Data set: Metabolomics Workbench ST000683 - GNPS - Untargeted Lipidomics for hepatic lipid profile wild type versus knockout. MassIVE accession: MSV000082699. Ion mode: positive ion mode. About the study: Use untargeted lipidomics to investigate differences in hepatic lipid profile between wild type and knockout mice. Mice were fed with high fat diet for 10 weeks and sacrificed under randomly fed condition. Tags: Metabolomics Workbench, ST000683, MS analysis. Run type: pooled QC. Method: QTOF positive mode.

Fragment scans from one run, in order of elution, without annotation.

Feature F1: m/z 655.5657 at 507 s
m/e	Rel. Int.
215.1723	3
241.1631	2
264.2704	5
265.2604	4
282.2833	6
293.2327	4
300.2924	4
301.2907	4
311.2389	9
319.3004	2
355.3741	3
356.2873	3
367.3293	3
381.3034	4
382.3029	6
385.2686	3
578.5170	4
607.6210	3
619.6262	9
637.6300	79
638.5511	4
655.5629	100

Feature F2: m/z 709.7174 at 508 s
m/e	Rel. Int.
59.0634	1
88.1133	33
264.2680	5
282.2810	1
574.5897	1
586.5904	2
604.6000	28
622.6086	9
709.7150	100

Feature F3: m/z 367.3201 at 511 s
m/e	Rel. Int.
69.0712	2
81.0713	2
83.0853	2
88.1130	55
89.1167	17
95.0872	2
135.1153	2
275.2770	2
293.2921	2
322.3093	4
367.3224	100

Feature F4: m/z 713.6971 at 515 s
m/e	Rel. Int.
88.1128	32
314.2849	1
608.5692	1
626.5917	11
654.1393	2
657.5707	2
696.6167	1
713.6935	100

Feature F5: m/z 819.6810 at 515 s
m/e	Rel. Int.
184.0729	7
185.0759	2
494.3875	1
519.4019	11
520.4055	15
521.4373	1
522.4212	2
545.4226	2
546.4234	4
576.5055	1
577.5214	1
578.5274	2
603.5338	2
604.5320	6
630.5316	1
759.5113	1
759.5970	1
761.5488	1
761.5916	3
802.6647	8
817.0775	1
819.6870	100

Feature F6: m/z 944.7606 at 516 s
m/e	Rel. Int.
59.0621	1
313.2722	1
333.2092	1
551.5045	1
575.5026	2
577.5167	11
585.4149	2
587.4333	2
601.5114	3
603.5436	1
627.4572	2
631.5659	1
645.4708	2
653.4745	3
666.6094	1
671.4653	2
671.4935	3
867.6873	1
891.6937	1
909.7237	6
927.7264	14
944.7643	100

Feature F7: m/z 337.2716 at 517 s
m/e	Rel. Int.
59.0631	100
254.1541	2
263.2449	3
337.2764	32

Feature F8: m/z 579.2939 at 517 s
m/e	Rel. Int.
301.1408	100
579.2906	18

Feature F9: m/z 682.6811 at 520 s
m/e	Rel. Int.
59.0629	7
264.2658	3
265.2756	5
339.2881	3
340.2976	3
354.3063	3
382.3369	7
440.2122	3
496.2772	8
497.2645	4
552.3381	7
553.3400	18
579.5166	4
608.3860	8
609.4022	27
619.6230	17
623.1871	6
637.6341	3
647.5921	24
650.6556	4
665.4639	100
682.6812	92

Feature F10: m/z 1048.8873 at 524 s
m/e	Rel. Int.
413.2682	13
658.6089	100
985.7432	3

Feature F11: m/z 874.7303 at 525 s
m/e	Rel. Int.
184.0757	2
547.4716	2
573.4872	7
575.4305	2
575.5013	3
577.4594	4
577.5018	3
585.4918	3
589.4952	2
601.4708	2
601.5204	2
603.4431	2
603.4724	2
618.4768	2
689.6390	5
689.6708	2
786.6210	2
787.6020	11
839.6991	27
856.7172	2
857.7123	5
874.7263	100

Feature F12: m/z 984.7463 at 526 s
m/e	Rel. Int.
291.2109	1
309.2217	2
311.2327	1
313.2757	1
445.3683	1
446.3761	1
621.4876	7
623.5010	23
693.4926	2
810.6057	2
931.7953	1
949.7320	18
967.7181	1
967.7567	1
981.6317	1
984.7600	100

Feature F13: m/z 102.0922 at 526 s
m/e	Rel. Int.
57.0713	3
58.0672	9
60.0469	100
60.0834	51
61.0668	2
74.0973	6
84.0814	3
102.0916	33

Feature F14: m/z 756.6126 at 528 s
m/e	Rel. Int.
184.0730	8
293.2250	2
311.2329	2
411.3463	14
455.3244	3
457.3211	2
457.3435	2
483.3342	4
483.3669	2
485.3767	2
551.5087	1
573.4897	11
575.5018	6
603.5364	4
623.5004	4
651.5288	1
694.6057	2
697.4634	2
738.6028	1
739.5843	3
739.6175	1
756.6080	100

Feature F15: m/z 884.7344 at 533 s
m/e	Rel. Int.
179.1423	1
277.2173	3
337.2747	1
547.4702	2
563.4689	3
571.4810	2
573.4883	14
575.5031	3
585.4521	4
587.4687	16
589.4824	10
595.4791	1
597.4868	4
599.5053	6
601.5164	4
611.4713	6
613.4822	16
849.6927	9
866.7193	1
867.7074	42
884.7278	100

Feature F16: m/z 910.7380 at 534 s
m/e	Rel. Int.
549.4888	8
573.4917	2
575.5042	2
578.5198	2
579.5230	2
589.4860	6
591.5023	2
593.5020	1
597.4851	2
599.5046	3
613.4795	5
615.4991	2
618.5175	1
619.5173	3
621.4955	1
623.5043	2
637.4859	1
822.6333	2
875.7206	12
892.7186	2
893.7214	11
910.7331	100

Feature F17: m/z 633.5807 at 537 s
m/e	Rel. Int.
252.2658	9
253.2699	6
264.2676	100
265.2708	84
282.2780	15
283.2840	10
369.3894	3
603.6288	7
615.6266	43
631.6372	3

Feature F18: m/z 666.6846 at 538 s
m/e	Rel. Int.
59.0624	12
311.2991	2
337.2747	5
339.2902	18
367.3222	17
369.3399	11
393.3364	2
497.2734	6
498.2842	3
551.5165	8
554.3469	3
608.6352	5
610.4017	6
630.6330	2
631.5636	40
631.6276	2
632.5732	2
648.6228	3
648.6514	15
649.5521	7
649.5955	6
666.6839	100

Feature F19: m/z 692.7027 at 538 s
m/e	Rel. Int.
59.0625	7
301.1395	19
302.1422	10
302.1649	2
339.2924	2
369.3382	1
393.3367	2
413.2620	36
414.2693	53
415.2890	1
577.5168	26
591.6295	1
634.6498	3
657.5879	5
674.6332	2
675.5029	2
675.5690	2
692.7028	100

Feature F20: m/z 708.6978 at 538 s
m/e	Rel. Int.
59.0628	8
263.2386	1
407.3117	5
409.3288	7
411.3468	12
435.3477	11
437.3581	3
463.3752	1
521.4683	2
547.4633	1
549.4834	5
575.5059	11
577.5193	3
603.5294	7
614.6149	1
632.6322	4
650.6464	1
673.5987	1
673.6368	1
691.5774	1
706.4449	1
708.6950	100

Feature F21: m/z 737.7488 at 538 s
m/e	Rel. Int.
59.0634	2
88.1132	19
264.2663	3
282.2777	1
432.2847	1
439.3714	1
440.3740	2
465.3764	1
575.4987	2
576.4830	1
579.5245	1
604.5388	2
632.6319	12
636.6129	3
650.6402	7
684.5641	2
702.5718	3
702.5997	1
720.5168	9
720.5768	1
735.3921	1
737.7469	100

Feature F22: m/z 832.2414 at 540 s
m/e	Rel. Int.
147.0662	1
184.0729	3
207.0321	1
221.0840	4
266.9975	2
281.0499	8
295.1022	1
341.0203	4
355.0704	23
400.9834	1
415.0406	3
429.0898	5
503.1079	4
549.4876	1
559.4366	1
575.5029	6
577.1240	2
601.5182	3
649.5074	4
773.5102	3
815.6740	3
832.2421	100

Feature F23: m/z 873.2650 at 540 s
m/e	Rel. Int.
59.0634	4
184.0722	18
573.4410	4
573.4706	5
574.4592	9
575.4991	7
576.4965	12
577.5106	6
578.5229	5
591.5025	4
599.4731	6
600.4691	9
601.4937	4
603.5534	4
604.5369	5
786.5997	83
815.6938	6
838.6966	11
855.7474	8
855.8090	4
856.7121	37
873.2642	100

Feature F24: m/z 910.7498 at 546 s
m/e	Rel. Int.
549.4826	2
565.4790	1
573.4902	2
575.5013	7
577.5186	2
589.4783	11
591.4943	2
593.5111	2
595.4716	1
597.4877	4
599.5032	7
601.5156	2
611.4666	3
613.4819	7
615.4979	3
619.5244	3
623.5028	3
637.4794	8
639.4928	5
875.7097	11
893.7219	24
910.7404	100

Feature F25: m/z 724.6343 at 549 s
m/e	Rel. Int.
422.3336	2
423.3436	4
424.3516	4
425.3577	7
426.3639	6
427.3687	5
449.3626	2
450.3655	7
451.3693	6
496.2661	1
552.3296	2
576.5060	4
577.5108	12
579.5286	2
604.5378	2
605.5398	8
608.3956	4
664.4568	18
689.6287	2
707.4920	1
707.6245	3
724.6361	100

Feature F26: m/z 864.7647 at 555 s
m/e	Rel. Int.
261.2188	3
547.4686	7
549.4845	8
550.4879	3
551.4984	10
564.4678	4
565.4771	12
573.4849	33
575.5004	30
576.5060	3
577.5164	34
578.5210	3
579.5267	3
589.4836	3
590.4842	10
591.4927	30
592.4997	4
593.5020	5
811.7150	4
829.7278	39
847.7319	18
864.7567	100

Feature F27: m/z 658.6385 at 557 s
m/e	Rel. Int.
313.2743	4
360.3536	12
640.6299	100
658.6450	57

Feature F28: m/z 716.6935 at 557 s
m/e	Rel. Int.
59.0640	20
165.0952	3
166.0961	4
339.2860	2
357.2820	4
375.2965	2
385.0035	3
429.3014	5
500.3978	3
575.4868	10
575.5148	14
601.5103	20
601.5346	15
609.2556	2
616.1765	2
639.3086	3
656.4943	3
698.6117	3
699.4719	4
699.5873	38
699.6152	16
716.6920	100

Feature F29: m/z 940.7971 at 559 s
m/e	Rel. Int.
311.2386	3
575.5010	5
577.5186	15
578.5207	4
579.5271	3
591.5018	3
601.5216	3
603.5350	10
617.5154	2
623.5058	10
625.5212	3
626.5270	1
627.5300	7
641.5120	4
643.5236	2
649.5193	9
651.5338	1
653.5505	3
667.5224	3
905.7609	53
923.7668	13
940.7897	100

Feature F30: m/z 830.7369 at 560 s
m/e	Rel. Int.
184.0720	2
264.2689	16
280.2623	1
502.4965	13
549.4852	1
559.4344	1
573.4876	1
574.4872	1
575.4966	2
576.5022	1
577.5203	1
599.4917	1
601.5115	1
601.5309	1
647.4993	1
771.4753	1
795.6558	1
813.6520	2
813.7088	1
828.0761	1
828.1057	1
830.7368	100

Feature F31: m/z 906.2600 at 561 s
m/e	Rel. Int.
341.0167	5
355.0701	11
429.0901	18
575.5038	7
576.5100	7
577.5169	18
578.5187	10
579.5260	6
589.4866	5
603.5305	9
604.5325	4
605.4725	4
606.4871	8
607.4877	13
615.4969	5
623.5079	6
632.4915	8
633.5027	16
871.7458	25
889.6986	4
889.7474	8
906.2629	100

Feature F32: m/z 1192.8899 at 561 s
m/e	Rel. Int.
570.3887	2
623.5001	26
764.5124	31
1192.8888	100

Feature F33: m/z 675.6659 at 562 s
m/e	Rel. Int.
360.3527	16
616.1768	3
640.6295	100
658.6456	2
675.6667	10

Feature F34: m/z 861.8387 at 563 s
m/e	Rel. Int.
88.1126	10
549.4859	42
550.4918	44
552.5092	6
563.4655	5
571.4721	6
575.5058	15
576.5052	7
577.5174	9
578.5297	8
588.4675	11
589.4791	30
591.4966	21
601.5060	6
602.5089	6
756.7256	12
760.5825	12
827.7215	9
844.6942	11
844.7257	13
845.7194	23
861.8348	100

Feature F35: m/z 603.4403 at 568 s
m/e	Rel. Int.
121.1010	2
123.1167	1
135.1167	2
149.1304	2
163.1467	2
169.0855	1
173.1324	2
175.1462	2
181.0860	2
189.1616	1
197.0809	37
203.1770	1
231.1001	2
237.1104	3
263.1302	1
265.2519	3
353.3114	2
507.3450	2
571.4111	4
585.4259	5
601.5900	1
603.4404	100

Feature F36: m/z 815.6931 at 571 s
m/e	Rel. Int.
184.0727	3
197.0807	4
198.0844	3
517.4182	4
518.4277	6
520.4451	5
522.4597	5
543.4374	5
544.4442	9
547.4721	4
548.4724	8
570.4595	3
572.4779	3
573.4854	4
574.4897	10
575.5023	3
576.5049	8
600.5076	4
602.5238	3
604.5398	3
798.6609	17
815.6922	100

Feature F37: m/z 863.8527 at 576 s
m/e	Rel. Int.
88.1132	15
264.2690	2
502.4962	2
549.4865	1
551.5030	5
552.5040	9
573.4905	2
575.5032	2
576.5040	2
577.5149	3
578.5175	1
589.4792	1
590.4858	2
591.4990	4
602.5251	1
603.5295	2
604.5300	2
758.7378	17
776.7496	6
846.7291	2
847.6887	2
863.8517	100

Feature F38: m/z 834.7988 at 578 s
m/e	Rel. Int.
88.1136	3
184.0730	7
523.4700	16
549.4864	7
551.5037	5
561.4541	6
575.5027	55
577.5184	100
603.5320	13
817.6855	7

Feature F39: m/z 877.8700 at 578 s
m/e	Rel. Int.
102.1284	7
264.2675	11
265.2709	4
530.5289	7
531.5309	9
551.5107	4
564.4999	4
573.5030	3
575.5025	8
576.5043	3
577.5157	40
578.4880	3
578.5233	10
597.4819	4
603.5315	25
604.5062	11
605.5616	3
795.6498	11
859.7695	100
860.7445	6
871.6735	5
877.8695	52

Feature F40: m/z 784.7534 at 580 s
m/e	Rel. Int.
184.0727	23
185.0750	2
262.2502	2
264.2682	21
280.2648	2
479.4145	1
502.4988	15
528.5125	3
530.5285	2
782.0511	1
782.0800	1
784.7527	100

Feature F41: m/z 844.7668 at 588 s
m/e	Rel. Int.
522.4585	15
523.4636	12
544.4460	9
545.4530	22
546.4595	29
547.4681	60
548.4747	50
549.4802	60
550.4911	24
551.4930	28
570.4579	23
571.4685	46
572.4756	41
573.4805	62
574.4916	22
575.4990	61
576.5067	23
577.5101	27
598.4905	24
599.4963	37
809.6921	13
827.7051	100

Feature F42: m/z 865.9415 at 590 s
m/e	Rel. Int.
257.1908	17
313.2716	16
521.4542	55
545.4524	20
551.4998	26
552.5004	12
567.4416	14
569.4541	17
575.5035	88
576.5123	22
577.5125	51
578.5163	44
579.5175	20
580.5212	20
592.5010	15
593.4680	16
593.5105	19
595.4747	17
599.5016	35
601.5166	33
623.5009	26
849.7010	100

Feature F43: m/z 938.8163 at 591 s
m/e	Rel. Int.
88.1135	21
309.2217	3
313.2739	3
327.2292	3
339.2902	3
549.4846	3
575.5004	5
577.5180	100
578.5159	4
601.5193	6
603.5302	4
625.5160	3
627.5326	7
639.4954	9
665.5123	11
903.7451	10
921.7510	19

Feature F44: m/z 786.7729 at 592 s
m/e	Rel. Int.
184.0724	12
236.2377	1
264.2686	20
308.2942	1
502.4962	10
520.5062	1
530.5266	9
548.5428	1
784.0841	1
786.7684	100

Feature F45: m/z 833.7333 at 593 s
m/e	Rel. Int.
59.0632	3
184.0715	2
263.2569	1
264.2695	2
265.2733	2
521.4536	3
532.5334	1
536.4726	2
545.4551	2
547.4697	6
558.5398	2
560.4534	2
562.4913	1
564.4963	1
573.4839	4
575.5057	3
576.5114	2
578.5162	2
601.5036	2
815.7943	25
816.7194	2
833.7212	100

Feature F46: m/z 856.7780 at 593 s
m/e	Rel. Int.
243.2107	3
261.2208	9
262.2511	4
263.2373	3
264.2673	4
337.2717	5
557.4533	14
559.4703	92
561.4867	100
571.4712	32
573.4863	37
575.5001	16
582.5574	6
583.4676	17
585.4858	57
587.4996	16
597.4868	60
599.4999	31
821.7009	12
838.7995	44
839.7107	77
853.9992	4

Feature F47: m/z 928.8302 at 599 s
m/e	Rel. Int.
74.0986	1
88.1133	1
102.1285	21
250.2509	1
251.2562	1
264.2666	1
575.4927	1
577.5287	1
599.5034	1
599.5815	1
599.5999	1
600.5757	1
600.5997	1
603.5377	1
648.5118	1
648.6300	2
672.5287	1
893.8406	1
910.8596	1
911.7069	3
911.7391	2
928.8242	100

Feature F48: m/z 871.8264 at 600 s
m/e	Rel. Int.
243.2103	5
261.2210	13
262.2247	6
263.2367	7
313.2731	5
337.2735	7
548.4747	5
571.4707	20
572.4738	33
573.4842	54
574.4873	74
575.4998	48
576.5034	65
597.4849	39
598.4886	58
599.5005	42
600.5032	62
601.5193	8
602.5197	17
836.7190	23
854.7271	100
868.9764	8

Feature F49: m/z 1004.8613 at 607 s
m/e	Rel. Int.
88.1127	3
100.1115	2
102.1291	39
174.0818	5
175.1179	100
176.1203	12
575.5089	2
576.4919	3
647.4769	3
969.8937	2
987.8293	2

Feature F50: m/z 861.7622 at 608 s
m/e	Rel. Int.
59.0627	2
263.2504	1
265.2716	1
562.4848	2
565.4976	1
566.5049	1
575.5054	1
576.5032	2
577.5282	1
579.5781	2
586.4828	1
586.5797	1
587.4987	4
587.5754	1
588.5303	1
597.5891	2
601.5263	1
841.8150	1
843.8301	18
843.8643	2
844.7338	2
861.7537	100

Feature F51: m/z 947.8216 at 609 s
m/e	Rel. Int.
311.2381	6
313.2710	5
599.5038	6
600.5051	8
601.5178	59
602.5222	100
603.5314	5
604.5359	6
623.5019	11
624.5056	21
625.5181	15
626.5209	29
647.5034	8
648.5054	17
649.5148	9
650.5179	15
651.5324	4
673.5165	9
674.5206	26
912.7488	4
929.8503	5
930.7621	44

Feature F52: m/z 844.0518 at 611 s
m/e	Rel. Int.
184.0726	3
263.2367	3
265.2552	6
313.2853	3
523.4752	9
545.4464	12
545.4661	4
547.4700	30
549.4835	12
551.4860	10
571.4712	37
573.4901	23
575.4953	16
575.5214	6
577.5201	100
599.4778	4
599.5093	5
786.5831	2
786.6088	3
786.6405	3
809.6865	2
827.7054	15

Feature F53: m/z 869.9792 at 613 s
m/e	Rel. Int.
269.2215	5
287.2349	6
311.2564	7
313.2767	12
523.4639	10
549.4862	83
551.5024	29
571.4784	16
573.4867	74
575.4985	65
577.5196	43
597.4893	100
599.4993	50
601.5178	8
603.5289	15
603.5518	12
625.5262	5
782.5620	8
835.7128	8
852.7074	8
853.7176	51
853.7550	13

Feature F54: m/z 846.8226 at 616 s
m/e	Rel. Int.
263.2363	3
313.2732	4
547.4706	31
549.4865	66
551.5027	17
573.4860	100
575.5015	97
577.5168	36
601.5168	16
811.7172	3
828.8150	2
829.7250	16

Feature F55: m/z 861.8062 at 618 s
m/e	Rel. Int.
264.2697	13
265.2725	7
561.4878	5
562.4919	10
563.5021	9
564.5073	16
575.5030	8
576.5071	16
578.5200	3
586.5919	7
587.4955	3
587.5946	16
588.5067	17
589.5192	2
590.5229	5
601.5184	3
602.5215	8
843.8363	100
844.7456	5

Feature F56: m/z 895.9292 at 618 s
m/e	Rel. Int.
264.2691	71
265.2733	30
311.2333	5
550.4958	4
551.5032	56
573.4816	4
575.5029	33
577.5257	14
597.4902	5
599.5054	12
611.5969	5
612.6063	36
613.6100	100
623.5065	33
879.7438	14

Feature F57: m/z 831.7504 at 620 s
m/e	Rel. Int.
313.2778	3
501.4719	3
549.4852	39
551.5020	41
575.5023	100
577.5203	49
603.5372	9
813.7322	4

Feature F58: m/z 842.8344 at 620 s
m/e	Rel. Int.
236.2347	1
264.2670	17
364.3554	1
586.5872	17
604.5856	1
842.8269	100

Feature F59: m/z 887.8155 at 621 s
m/e	Rel. Int.
264.2694	7
265.2719	4
564.5093	4
575.4997	3
576.4979	3
578.5149	5
587.4998	7
587.5883	5
588.5046	14
589.5134	11
590.5184	23
591.5283	3
592.5328	6
599.5012	5
600.5051	10
601.5114	6
602.5175	14
613.5123	3
613.6075	6
614.5228	7
869.8483	100
870.7567	14

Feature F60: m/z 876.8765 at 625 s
m/e	Rel. Int.
263.2374	4
264.2410	4
265.2508	3
266.2563	2
313.2738	2
314.2776	2
339.2888	2
340.2937	2
575.5029	38
576.5061	88
577.5099	100
578.5208	76
579.5243	79
601.5190	32
602.5217	88
603.5249	99
604.5378	16
605.5406	19
841.7534	6
858.8502	2
859.7659	37
873.9931	5

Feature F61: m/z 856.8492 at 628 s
m/e	Rel. Int.
250.2488	3
264.2678	11
378.3744	1
527.4901	1
535.4999	1
551.4728	1
563.5026	1
573.4955	1
577.5214	1
578.5170	1
600.6075	15
600.6509	1
601.5170	3
618.6411	1
628.5270	1
628.5446	1
839.7468	3
856.8394	100

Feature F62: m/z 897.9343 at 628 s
m/e	Rel. Int.
264.2672	6
269.2271	5
287.2351	9
313.2748	7
339.2885	4
551.5026	15
552.5038	8
575.5008	17
576.5113	16
577.5145	100
578.5164	4
598.4869	4
599.5020	27
600.5033	6
601.5175	12
612.6025	5
613.5972	6
623.5028	4
624.5034	8
625.5178	34
880.7521	7
881.7577	26

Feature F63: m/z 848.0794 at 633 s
m/e	Rel. Int.
263.2316	2
549.4814	40
551.5067	24
574.4938	3
575.4954	100
576.5054	5
577.5153	39
603.5278	6
